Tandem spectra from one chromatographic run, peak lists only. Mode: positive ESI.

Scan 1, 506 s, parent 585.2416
|m/z|I|
|:-:|:-:|
|115.0725|83|
|120.0332|86|
|120.0842|70|
|133.0825|88|
|141.0154|76|
|147.0788|88|
|149.0554|117|
|157.1038|79|
|163.0695|109|
|166.0897|70|
|177.0503|135|
|185.1255|70|
|191.1045|67|
|215.0811|68|
|217.0242|79|
|221.0348|74|
|233.0676|70|
|249.0739|75|
|270.2704|82|
|289.2514|93|
|309.0650|70|
|336.1532|110|
|337.1018|141|
|345.2016|74|
|365.0962|67|
|365.1299|429|
|383.2155|75|
|423.2424|107|
|463.2032|280|
|486.3128|66|
|505.3342|81|
|515.3407|102|
|565.3601|69|
|571.3833|88|
|583.4146|251|
|585.2482|999|

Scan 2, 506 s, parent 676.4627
|m/z|I|
|:-:|:-:|
|133.0800|31|
|163.0707|50|
|337.1023|479|
|338.1035|75|
|365.1338|999|
|366.1355|129|
|512.4261|153|
|513.4294|50|
|514.4050|233|
|515.4055|77|
|555.1954|31|
|615.4280|26|
|673.3779|21|
|674.4824|77|

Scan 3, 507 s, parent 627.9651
|m/z|I|
|:-:|:-:|
|87.0428|88|
|115.0685|107|
|117.0875|434|
|118.0894|115|
|149.0544|81|
|157.1205|121|
|173.1121|81|
|175.1306|309|
|191.0794|82|
|191.1025|82|
|233.0229|84|
|233.1738|509|
|291.2141|235|
|295.2264|81|
|313.2029|84|
|315.0316|118|
|322.1228|82|
|325.1955|999|
|326.1969|370|
|327.1985|86|
|329.1849|104|
|331.1997|100|
|337.1035|156|
|338.1070|108|
|349.2530|157|
|395.3321|100|
|395.3652|81|
|407.3057|89|
|411.3567|119|
|413.3817|88|
|447.2843|161|
|505.3524|119|
|563.3727|86|
|573.3972|82|
|623.4150|92|
|625.4359|174|

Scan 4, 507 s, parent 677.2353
|m/z|I|
|:-:|:-:|
|138.0878|29|
|149.0549|24|
|156.0962|31|
|158.0812|27|
|163.0732|52|
|176.0872|26|
|277.2123|23|
|291.0657|24|
|335.0862|22|
|337.1032|451|
|338.1078|35|
|365.1340|999|
|365.1797|21|
|366.1418|129|
|457.1239|22|
|512.4398|34|
|513.4330|24|
|514.4078|76|
|515.4130|21|
|556.1959|21|
|675.4603|30|
|677.2363|390|

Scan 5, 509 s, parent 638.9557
|m/z|I|
|:-:|:-:|
|117.0891|257|
|118.0929|47|
|137.0981|53|
|157.0991|122|
|157.1211|74|
|175.1311|400|
|176.1307|85|
|186.1185|156|
|195.1453|45|
|215.1411|124|
|233.1720|336|
|234.1698|58|
|291.2149|298|
|292.2130|53|
|309.2355|75|
|325.1967|858|
|326.2002|280|
|331.2065|54|
|337.1027|999|
|338.1053|184|
|367.2713|68|
|389.2486|148|
|395.3729|58|
|407.2941|62|
|413.3760|97|
|447.2926|155|
|465.3529|58|
|487.3190|49|
|505.3303|128|
|507.3445|56|
|523.3676|49|
|563.3813|120|
|621.4145|55|
|626.9017|50|
|636.4198|51|
|637.3152|105|

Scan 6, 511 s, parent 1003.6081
|m/z|I|
|:-:|:-:|
|175.0918|34|
|215.1181|24|
|291.1930|21|
|309.2747|35|
|337.0999|24|
|359.2755|20|
|425.2867|258|
|426.2907|60|
|427.2976|58|
|481.2661|23|
|579.3301|54|
|580.3323|23|
|581.3328|20|
|591.1063|28|
|601.3092|999|
|602.3147|263|
|603.3259|65|
|604.7441|26|
|626.5469|25|
|654.6762|20|
|687.4674|26|

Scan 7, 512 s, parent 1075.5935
|m/z|I|
|:-:|:-:|
|497.2728|163|
|498.2762|42|
|499.3716|60|
|501.2890|27|
|579.3243|97|
|601.3093|999|
|601.4046|24|
|602.3108|286|
|603.3159|83|

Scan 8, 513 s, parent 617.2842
|m/z|I|
|:-:|:-:|
|87.0399|76|
|107.0807|44|
|133.0830|57|
|148.0919|51|
|149.0610|44|
|154.0687|59|
|156.1403|78|
|157.1174|45|
|159.0787|68|
|161.0996|63|
|177.0863|47|
|177.1581|61|
|191.1034|45|
|193.0079|48|
|195.1103|55|
|203.0721|50|
|231.0588|64|
|264.2653|50|
|274.9962|47|
|285.2392|51|
|293.0618|47|
|331.1637|51|
|335.1698|49|
|357.2065|46|
|409.3830|47|
|434.3128|57|
|451.2050|49|
|459.2759|61|
|487.1711|57|
|501.3071|47|
|543.2231|76|
|561.2271|129|
|599.4130|62|
|614.4014|46|
|615.4184|252|
|617.2883|999|

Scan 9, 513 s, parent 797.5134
|m/z|I|
|:-:|:-:|
|99.0752|25|
|133.0865|53|
|163.1121|29|
|169.1018|20|
|183.2049|20|
|184.0686|27|
|217.1019|62|
|222.1530|20|
|247.2298|24|
|261.1019|21|
|262.2500|36|
|281.1430|22|
|293.1358|22|
|323.0871|75|
|337.1066|268|
|337.1590|22|
|338.1077|50|
|367.1194|24|
|445.3139|21|
|446.3200|36|
|481.2763|999|
|482.2791|258|
|483.2954|37|
|483.3786|63|
|485.3997|20|
|600.5757|21|
|601.3088|128|
|602.5787|26|
|619.5793|25|
|682.1531|20|
|776.5364|27|
|794.5148|21|
|795.5777|21|
|797.5163|733|

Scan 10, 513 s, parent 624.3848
|m/z|I|
|:-:|:-:|
|95.0820|89|
|133.0831|51|
|152.9917|52|
|162.9810|107|
|180.0966|55|
|180.9873|288|
|181.9821|62|
|195.1028|47|
|219.0011|86|
|234.9967|167|
|237.0498|152|
|244.9830|139|
|245.9944|53|
|250.1091|72|
|262.9909|999|
|263.9954|76|
|277.2158|78|
|289.1610|55|
|291.0573|49|
|293.1221|83|
|319.0486|97|
|320.0662|49|
|325.1956|250|
|331.1652|48|
|337.0731|72|
|357.2571|78|
|367.0571|52|
|375.1173|124|
|375.1819|52|
|393.1244|80|
|401.2848|106|
|411.3615|148|
|412.3677|115|
|449.1876|142|
|450.1998|86|
|621.4067|211|

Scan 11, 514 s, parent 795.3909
|m/z|I|
|:-:|:-:|
|141.1595|29|
|217.1067|40|
|301.1036|24|
|337.1031|396|
|338.1115|48|
|371.2198|29|
|445.2991|22|
|481.2756|999|
|482.2795|254|
|483.2766|51|
|483.3770|62|
|602.3198|20|
|775.5366|69|
|776.5438|51|
|777.5432|37|

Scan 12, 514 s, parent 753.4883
|m/z|I|
|:-:|:-:|
|133.0704|31|
|164.9200|22|
|166.1287|22|
|167.1037|27|
|175.1268|20|
|203.0500|24|
|216.1422|21|
|227.1186|21|
|227.1540|50|
|229.1345|27|
|243.0901|25|
|247.2086|28|
|270.1432|23|
|271.2480|22|
|272.2077|27|
|296.2261|21|
|313.2305|22|
|315.0937|24|
|319.1952|30|
|323.1091|21|
|357.2642|36|
|391.3496|21|
|401.2832|107|
|419.2189|23|
|445.3147|30|
|463.2301|21|
|481.2612|31|
|482.2900|23|
|507.2631|30|
|508.2809|24|
|553.3210|23|
|601.3107|49|
|635.5101|25|
|711.4133|23|
|751.5034|40|
|753.4891|999|

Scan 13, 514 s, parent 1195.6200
|m/z|I|
|:-:|:-:|
|128.0671|36|
|131.0686|34|
|149.0624|36|
|155.0862|41|
|180.9864|45|
|280.1646|43|
|395.3653|61|
|555.8024|39|
|563.2957|48|
|595.3254|37|
|596.3466|35|
|601.3134|350|
|602.3102|180|
|603.3214|70|
|608.6876|51|
|613.3408|36|
|614.4031|56|
|617.2965|999|
|618.3008|432|
|618.3953|49|
|619.2949|95|
|620.3469|36|
|622.2922|55|
|649.7853|35|
|740.4166|60|
|755.0286|57|
|781.5146|38|
|790.0374|42|
|814.8973|39|
|847.7620|46|
|871.7664|44|
|876.1639|34|
|895.3641|37|
|971.5032|34|
|990.7836|48|
|1127.5454|38|

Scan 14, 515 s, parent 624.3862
|m/z|I|
|:-:|:-:|
|109.0985|55|
|111.1118|53|
|115.0690|59|
|139.1106|107|
|145.0962|60|
|162.9721|57|
|180.9845|75|
|181.1201|57|
|187.1324|93|
|198.9972|87|
|216.1047|57|
|234.9931|65|
|235.1322|67|
|237.0540|71|
|242.1061|64|
|257.1860|53|
|262.9923|999|
|279.2305|67|
|289.2032|58|
|291.0565|60|
|319.0567|162|
|325.1983|212|
|365.1461|60|
|401.2870|82|
|411.3543|57|
|412.3659|73|
|413.3640|79|
|449.1906|150|
|479.2644|53|
|481.2303|66|
|482.2769|62|
|508.3322|61|
|524.2709|62|
|616.3463|57|
|621.4075|189|
|622.4197|81|

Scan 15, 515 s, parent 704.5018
|m/z|I|
|:-:|:-:|
|108.0717|58|
|117.0909|100|
|124.0843|155|
|165.0903|68|
|175.1297|236|
|215.1416|89|
|230.2151|71|
|233.1685|169|
|234.1764|79|
|236.1340|70|
|273.2450|65|
|315.2789|63|
|337.1094|73|
|338.1082|75|
|365.1344|999|
|366.1396|143|
|387.2353|57|
|447.2883|91|
|467.2624|103|
|500.3681|55|
|505.3418|105|
|506.3351|56|
|512.4337|65|
|528.4786|110|
|546.4703|294|
|554.3951|62|
|561.3503|80|
|563.3741|66|
|592.2347|55|
|599.4242|58|
|679.4761|131|
|687.4799|569|
|688.4786|287|
|701.4614|154|
|702.4225|78|
|702.4713|139|

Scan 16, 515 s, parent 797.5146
|m/z|I|
|:-:|:-:|
|184.0725|54|
|187.1499|33|
|217.1141|31|
|221.1311|25|
|262.2533|39|
|337.1007|459|
|338.1057|113|
|339.1077|38|
|339.2409|36|
|353.1340|27|
|357.1799|27|
|365.1342|46|
|367.1091|43|
|401.2928|31|
|402.2896|28|
|441.3372|32|
|445.3180|58|
|471.2685|24|
|479.2612|101|
|480.2697|39|
|481.2098|35|
|481.2764|999|
|481.4012|31|
|482.2776|233|
|483.2788|34|
|483.3760|140|
|484.2708|27|
|484.3775|43|
|525.4197|25|
|618.5804|42|
|776.5369|54|
|777.5339|36|
|795.5039|24|
|795.5512|28|
|795.6370|32|
|797.5137|992|

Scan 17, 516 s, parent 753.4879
|m/z|I|
|:-:|:-:|
|131.0824|37|
|133.0838|84|
|135.0803|34|
|149.0564|127|
|151.1033|36|
|164.9138|33|
|175.1052|35|
|177.1098|67|
|195.1198|57|
|209.0970|37|
|241.1601|37|
|265.2493|36|
|279.0570|67|
|285.2547|43|
|293.2260|36|
|323.0832|46|
|325.1951|58|
|337.1110|80|
|338.1080|34|
|345.2245|34|
|401.2879|127|
|409.3170|39|
|425.2847|37|
|435.2118|88|
|436.2186|37|
|445.3091|118|
|449.2516|67|
|629.3674|40|
|663.4880|36|
|711.9910|37|
|732.5073|58|
|733.5178|54|
|749.4668|35|
|750.5475|39|
|751.4654|64|
|753.4871|999|

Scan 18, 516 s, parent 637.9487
|m/z|I|
|:-:|:-:|
|87.0366|45|
|99.0744|47|
|115.0700|465|
|116.0833|42|
|127.0609|47|
|133.0795|44|
|143.0779|41|
|149.1278|41|
|157.1212|81|
|175.1329|101|
|175.1594|46|
|191.1232|66|
|214.1382|47|
|215.1390|56|
|231.1555|44|
|231.1781|51|
|233.1688|67|
|271.2046|42|
|289.2018|95|
|291.2368|42|
|324.1854|46|
|325.1967|999|
|325.2679|64|
|326.2019|170|
|337.1017|793|
|338.1089|143|
|343.3131|54|
|389.2579|54|
|395.3642|47|
|425.3026|57|
|445.2740|104|
|504.3139|41|
|505.2606|53|
|619.3920|75|
|635.4312|91|
|636.4025|104|

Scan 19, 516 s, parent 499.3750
|m/z|I|
|:-:|:-:|
|91.0520|103|
|105.0673|65|
|112.0418|73|
|123.0364|74|
|125.0921|81|
|135.0810|102|
|139.0636|60|
|147.1119|56|
|161.0986|94|
|173.1237|72|
|187.0220|68|
|195.1028|75|
|196.0158|70|
|201.1607|67|
|203.1049|78|
|203.1748|62|
|219.2103|74|
|223.0270|105|
|227.1313|65|
|250.2219|60|
|261.1022|106|
|278.2198|63|
|302.2927|88|
|320.2563|72|
|369.2370|54|
|373.2686|56|
|385.2848|95|
|397.2205|70|
|400.2865|81|
|401.3305|64|
|416.7304|64|
|442.2448|56|
|455.2892|61|
|489.3339|79|
|497.3733|213|
|499.3710|999|

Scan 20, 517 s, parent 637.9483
|m/z|I|
|:-:|:-:|
|115.0709|262|
|125.0922|39|
|156.1025|35|
|157.1159|52|
|173.1208|47|
|175.0992|60|
|175.1286|187|
|185.1129|52|
|207.1701|30|
|231.1530|96|
|233.1727|51|
|250.1684|46|
|255.1650|34|
|255.2640|31|
|283.2584|77|
|289.1956|52|
|307.2064|37|
|323.1469|36|
|325.1964|999|
|326.2013|210|
|337.1015|658|
|338.1062|129|
|365.1297|50|
|370.1757|35|
|387.2393|39|
|395.3673|31|
|413.3794|33|
|443.3535|89|
|465.1859|31|
|482.3731|31|
|503.3210|31|
|559.3342|37|
|634.4595|45|
|635.4124|30|
|636.3936|31|
|636.4329|49|

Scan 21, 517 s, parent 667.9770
|m/z|I|
|:-:|:-:|
|99.0782|109|
|117.0871|597|
|175.1291|570|
|176.1265|103|
|186.1217|90|
|215.1423|119|
|221.1378|88|
|229.1420|84|
|233.1715|597|
|234.1765|89|
|264.1803|91|
|283.2608|792|
|284.2626|201|
|291.2135|339|
|325.1952|653|
|327.2007|90|
|331.2149|168|
|337.1062|134|
|347.1748|81|
|349.2608|146|
|353.0718|114|
|365.1322|999|
|366.1367|273|
|371.2334|89|
|407.2964|232|
|415.2537|92|
|425.3084|101|
|447.2826|130|
|484.4368|92|
|498.3550|79|
|505.3302|107|
|509.4106|96|
|563.3836|87|
|653.4759|182|
|665.4333|669|
|666.4379|443|

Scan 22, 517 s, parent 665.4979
|m/z|I|
|:-:|:-:|
|115.0685|118|
|117.0860|572|
|137.1050|127|
|149.0542|114|
|157.0969|111|
|175.1311|501|
|193.1374|111|
|215.1377|166|
|231.1536|121|
|233.1732|627|
|251.1194|139|
|277.2159|112|
|291.2142|227|
|293.1233|122|
|313.1907|223|
|313.2152|145|
|325.1979|671|
|326.1939|129|
|331.2018|117|
|337.1000|342|
|349.2534|223|
|365.1357|999|
|366.1413|289|
|389.2437|119|
|425.3028|170|
|429.2617|157|
|447.3014|182|
|465.3386|244|
|484.4307|269|
|485.4445|177|
|502.4426|129|
|505.3311|155|
|649.4518|134|
|662.4235|240|
|663.4617|290|
|663.5353|113|

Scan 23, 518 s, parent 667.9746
|m/z|I|
|:-:|:-:|
|101.0935|117|
|108.0789|87|
|117.0870|588|
|133.0812|119|
|175.1313|524|
|177.1087|119|
|183.2098|82|
|186.1198|191|
|215.1355|70|
|233.1696|515|
|234.1733|85|
|251.1797|107|
|283.2582|871|
|291.2212|76|
|292.2223|80|
|325.1965|597|
|326.1974|219|
|331.2055|110|
|337.1013|92|
|349.2536|130|
|365.1339|999|
|366.1338|174|
|387.2391|77|
|389.2424|134|
|407.2996|101|
|465.3739|123|
|484.4369|116|
|485.4384|86|
|502.4461|97|
|505.3328|94|
|563.3604|76|
|603.4146|72|
|621.4233|80|
|653.4796|142|
|665.4351|593|
|666.4419|230|

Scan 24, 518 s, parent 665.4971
|m/z|I|
|:-:|:-:|
|108.0820|128|
|115.0736|231|
|117.0852|746|
|137.1015|223|
|149.0585|178|
|175.1301|663|
|176.1352|222|
|186.1213|353|
|215.1383|155|
|233.1720|800|
|251.1839|121|
|275.1954|109|
|283.1759|101|
|283.2639|101|
|291.2193|248|
|299.7314|106|
|313.1948|154|
|325.1979|521|
|331.2036|268|
|337.1039|276|
|349.2491|172|
|350.2530|147|
|353.2685|104|
|365.1330|999|
|366.1342|296|
|407.2988|238|
|425.3006|118|
|465.3387|256|
|483.3490|110|
|484.4374|251|
|502.4424|400|
|505.3382|101|
|523.3900|154|
|563.3781|136|
|663.3489|103|
|663.4441|232|

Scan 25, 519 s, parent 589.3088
|m/z|I|
|:-:|:-:|
|111.0770|100|
|125.0218|80|
|143.0281|275|
|161.0887|80|
|175.0908|88|
|189.0349|280|
|209.0548|999|
|210.0659|81|
|221.0762|93|
|227.0879|99|
|227.1343|117|
|228.0853|86|
|245.0972|120|
|248.1083|93|
|263.0498|86|
|265.1144|342|
|275.1982|82|
|295.1438|125|
|309.0568|91|
|311.0689|115|
|311.0976|79|
|312.0794|79|
|321.1797|86|
|323.1453|134|
|327.0712|96|
|377.2390|89|
|379.2086|380|
|380.2087|149|
|397.2165|413|
|398.2175|87|
|399.2219|157|
|411.3631|142|
|428.3581|85|
|533.2501|199|
|587.4410|189|
|589.3113|963|

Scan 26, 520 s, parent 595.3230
|m/z|I|
|:-:|:-:|
|99.0022|170|
|100.0042|46|
|133.0838|66|
|152.9919|168|
|155.0724|62|
|155.1733|44|
|162.9760|199|
|165.0574|49|
|177.1117|50|
|180.9880|999|
|198.9970|104|
|235.0992|45|
|237.0465|119|
|237.1614|47|
|244.9841|116|
|255.0542|47|
|262.9940|345|
|278.9868|50|
|280.9754|50|
|283.2603|163|
|291.0617|75|
|293.1184|51|
|310.3035|58|
|311.2467|47|
|319.0541|57|
|319.1173|45|
|323.2478|46|
|335.0492|61|
|337.1005|71|
|353.0741|44|
|375.1257|80|
|409.1177|98|
|513.2082|45|
|592.3635|60|
|593.3944|73|
|593.4473|45|

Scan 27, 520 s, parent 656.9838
|m/z|I|
|:-:|:-:|
|100.0841|132|
|105.0290|132|
|115.0716|175|
|117.0855|384|
|118.0902|133|
|133.0807|115|
|139.1073|102|
|155.1023|164|
|157.1159|143|
|161.0772|104|
|163.0750|194|
|175.1314|999|
|196.1467|125|
|197.1166|120|
|215.1789|107|
|233.1744|599|
|235.1303|116|
|249.1495|100|
|263.2387|106|
|291.2076|102|
|292.2116|118|
|338.1093|256|
|339.1149|179|
|359.2267|147|
|365.1421|116|
|407.2921|221|
|408.3060|136|
|447.2878|149|
|500.3646|221|
|540.4282|107|
|541.2615|136|
|567.2549|100|
|643.4572|463|
|648.2137|132|
|654.4281|182|
|655.4540|124|

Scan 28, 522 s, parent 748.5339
|m/z|I|
|:-:|:-:|
|141.1578|103|
|149.0604|71|
|176.0940|62|
|179.1383|63|
|227.1214|65|
|231.0576|117|
|249.2397|69|
|273.2343|81|
|282.2768|60|
|283.1731|104|
|287.1445|60|
|311.2954|69|
|312.3105|70|
|337.1014|256|
|371.2088|61|
|418.2676|58|
|435.2105|371|
|436.2242|174|
|437.2009|69|
|445.3153|63|
|459.2737|100|
|460.2751|109|
|497.2583|62|
|551.3167|96|
|572.4683|96|
|573.4387|59|
|589.4774|58|
|621.3655|71|
|666.3599|70|
|685.3348|58|
|731.5079|317|
|732.5053|196|
|745.3982|80|
|745.5050|999|
|746.4518|96|
|746.5070|704|

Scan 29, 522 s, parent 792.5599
|m/z|I|
|:-:|:-:|
|83.0829|63|
|99.1106|63|
|151.1132|67|
|177.1062|104|
|184.0719|61|
|195.1716|59|
|197.1077|65|
|229.2092|94|
|245.1368|65|
|265.1435|59|
|305.2022|65|
|311.2960|64|
|319.2514|53|
|337.1060|165|
|397.2469|62|
|398.3837|55|
|415.2434|91|
|416.3391|54|
|459.2676|60|
|469.3138|58|
|481.3661|57|
|503.3054|90|
|511.3656|62|
|551.3190|346|
|552.2590|53|
|552.3140|109|
|553.3234|90|
|594.0168|64|
|619.3574|63|
|635.3805|90|
|666.6346|69|
|775.5285|212|
|776.5267|121|
|776.5649|89|
|789.5320|999|
|790.5340|894|

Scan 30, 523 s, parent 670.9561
|m/z|I|
|:-:|:-:|
|117.0868|181|
|157.0969|125|
|157.1166|75|
|158.1228|71|
|175.1309|401|
|177.1079|76|
|183.2086|69|
|186.1204|287|
|233.1723|419|
|244.1657|82|
|273.1856|75|
|291.2125|122|
|302.2102|95|
|325.1941|168|
|331.2207|171|
|332.2106|70|
|349.2574|77|
|365.1340|456|
|366.1349|111|
|389.2504|372|
|429.2709|90|
|430.2882|96|
|447.2914|307|
|503.3059|96|
|505.3348|178|
|563.3710|148|
|619.3995|89|
|620.3952|70|
|621.4124|149|
|651.6047|92|
|657.4728|100|
|668.4791|73|
|668.9862|97|
|669.3363|103|
|670.9566|999|

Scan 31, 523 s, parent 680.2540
|m/z|I|
|:-:|:-:|
|278.2407|21|
|337.1022|453|
|338.1110|69|
|365.1348|999|
|366.1353|253|

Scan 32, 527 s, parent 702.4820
|m/z|I|
|:-:|:-:|
|117.0889|85|
|137.1056|62|
|155.1005|78|
|163.0695|139|
|175.1268|266|
|186.1311|60|
|233.1713|146|
|239.1261|58|
|255.1532|81|
|287.2459|52|
|291.2154|54|
|293.2104|53|
|365.1281|98|
|367.0634|129|
|377.3234|50|
|389.2489|78|
|407.7866|55|
|420.3037|65|
|424.8071|51|
|427.2695|64|
|434.1732|54|
|436.3376|52|
|452.3084|51|
|505.3212|76|
|524.4243|50|
|540.4241|85|
|551.3009|49|
|679.4421|52|
|682.4993|49|
|687.4808|368|
|687.5511|76|
|688.4717|134|
|699.4474|70|
|700.5056|60|
|700.5786|62|
|702.4788|999|

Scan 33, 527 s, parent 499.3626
|m/z|I|
|:-:|:-:|
|107.0448|15|
|109.0956|27|
|120.0597|16|
|121.0949|19|
|128.0562|13|
|151.0098|21|
|164.9144|18|
|175.0704|15|
|177.0894|15|
|191.0627|17|
|193.0450|21|
|212.1446|15|
|217.1033|16|
|225.0314|17|
|226.9492|21|
|243.1149|41|
|245.0501|15|
|245.1442|23|
|261.1122|48|
|262.1130|25|
|284.2657|42|
|285.2616|17|
|286.1817|13|
|293.1631|14|
|309.2269|14|
|325.1762|18|
|327.1910|19|
|369.2652|14|
|371.1613|18|
|397.2824|19|
|401.2160|16|
|415.3516|17|
|438.3594|14|
|484.3439|13|
|497.3546|95|
|499.3604|999|

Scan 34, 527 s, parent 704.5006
|m/z|I|
|:-:|:-:|
|108.0795|50|
|117.0863|168|
|157.1197|50|
|163.0724|66|
|175.1297|154|
|177.1111|61|
|178.0781|42|
|186.1180|47|
|195.1175|53|
|197.1466|44|
|215.1552|54|
|233.1715|72|
|251.1815|56|
|261.1035|44|
|265.2574|53|
|273.1809|45|
|277.2228|51|
|349.2502|47|
|365.1332|999|
|366.1403|173|
|371.2442|68|
|389.2477|52|
|438.2886|42|
|461.2446|44|
|487.3297|44|
|505.3441|67|
|544.4544|43|
|563.3691|125|
|567.4068|43|
|621.3983|84|
|621.4415|51|
|680.4615|43|
|687.4730|328|
|688.4747|134|
|701.4783|813|
|702.4798|644|

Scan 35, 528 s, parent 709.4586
|m/z|I|
|:-:|:-:|
|105.0628|29|
|149.1255|29|
|177.1136|49|
|178.1168|30|
|185.1143|27|
|189.1052|31|
|195.1188|33|
|227.1238|44|
|261.0920|31|
|268.1602|36|
|271.2514|32|
|272.1093|28|
|279.0586|62|
|299.1855|27|
|313.2314|38|
|337.0969|30|
|337.1118|38|
|357.2515|51|
|365.1335|999|
|366.1389|267|
|368.1449|33|
|369.3010|33|
|406.2227|28|
|425.2260|29|
|437.2201|30|
|481.2446|29|
|507.2886|27|
|621.4038|31|
|706.1335|64|
|706.3845|65|
|706.4779|38|
|706.9939|35|
|707.1456|29|
|707.3968|29|
|707.4775|41|
|709.4612|512|

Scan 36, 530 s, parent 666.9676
|m/z|I|
|:-:|:-:|
|115.0709|559|
|117.0855|182|
|156.0916|62|
|157.1176|78|
|159.1357|52|
|173.1177|74|
|175.1284|180|
|185.1133|79|
|193.1540|54|
|195.1426|56|
|215.1431|83|
|231.1552|92|
|233.1740|192|
|271.2538|80|
|289.1998|124|
|291.2155|84|
|325.1948|342|
|326.2041|103|
|330.1968|60|
|331.2274|55|
|333.2058|51|
|337.0987|73|
|364.6713|59|
|365.1330|578|
|366.1400|122|
|367.1394|80|
|387.2326|82|
|389.2449|79|
|448.2948|56|
|503.3229|77|
|622.4086|57|
|663.4497|61|
|664.3547|72|
|665.3416|78|
|665.4322|999|
|666.9665|76|

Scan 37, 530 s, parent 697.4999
|m/z|I|
|:-:|:-:|
|89.0579|88|
|115.0754|83|
|117.0850|243|
|157.1157|86|
|163.0737|89|
|175.1339|292|
|177.1118|135|
|186.1208|269|
|211.1701|88|
|229.1378|119|
|233.1389|83|
|233.1740|346|
|235.1682|80|
|247.2039|75|
|291.2134|221|
|309.2765|999|
|310.2784|281|
|338.1070|108|
|365.1409|89|
|397.3389|106|
|399.2362|84|
|407.3002|159|
|411.3534|90|
|423.1180|156|
|447.2908|113|
|483.3449|89|
|489.3559|78|
|553.2551|75|
|561.3530|93|
|563.3730|94|
|651.4392|85|
|679.5073|277|
|694.5464|80|
|695.3881|75|
|695.4457|137|
|697.5093|208|

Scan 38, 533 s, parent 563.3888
|m/z|I|
|:-:|:-:|
|165.0851|33|
|207.0917|49|
|207.1319|282|
|208.1383|27|
|249.1436|20|
|251.1213|75|
|267.1542|56|
|309.2761|999|
|310.2791|177|
|563.3925|22|

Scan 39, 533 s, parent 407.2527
|m/z|I|
|:-:|:-:|
|77.0322|32|
|98.0502|35|
|107.0789|36|
|109.0048|45|
|118.9822|110|
|136.9960|999|
|137.9990|29|
|139.0023|31|
|146.9793|35|
|154.9490|45|
|162.1270|30|
|163.1366|32|
|164.9911|971|
|165.9918|30|
|181.1236|33|
|183.0031|167|
|184.1194|28|
|189.1543|55|
|193.0621|49|
|197.1276|36|
|199.1084|27|
|207.1306|28|
|221.0555|31|
|222.0548|32|
|239.0616|69|
|249.1275|40|
|264.1066|38|
|282.1544|39|
|283.2619|135|
|284.2678|27|
|337.2085|34|
|348.0594|41|
|363.2061|39|
|365.3062|37|
|374.3027|35|
|388.2852|31|

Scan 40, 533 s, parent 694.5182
|m/z|I|
|:-:|:-:|
|117.0865|842|
|137.1016|256|
|157.1203|446|
|175.1300|999|
|176.1318|165|
|177.1146|258|
|186.1206|137|
|209.1135|179|
|215.1445|140|
|217.0828|123|
|233.1728|790|
|234.1744|154|
|273.1998|126|
|277.2099|130|
|291.2185|402|
|309.2738|985|
|310.2756|262|
|337.1027|222|
|349.2592|331|
|350.2577|169|
|353.2735|131|
|367.2771|178|
|379.3146|134|
|389.2490|139|
|407.2978|260|
|408.3148|220|
|447.2939|228|
|505.3503|206|
|506.3398|153|
|523.3823|405|
|639.3845|124|
|679.4710|253|
|691.4379|235|
|691.4689|229|
|692.5351|156|
|694.5205|184|

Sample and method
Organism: Homo sapiens
Instrument: maXis
Study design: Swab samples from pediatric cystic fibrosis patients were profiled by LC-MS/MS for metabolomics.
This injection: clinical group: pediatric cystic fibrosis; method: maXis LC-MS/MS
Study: Pediatric CF samples
Tags: Cystic fibrosis, pediatric
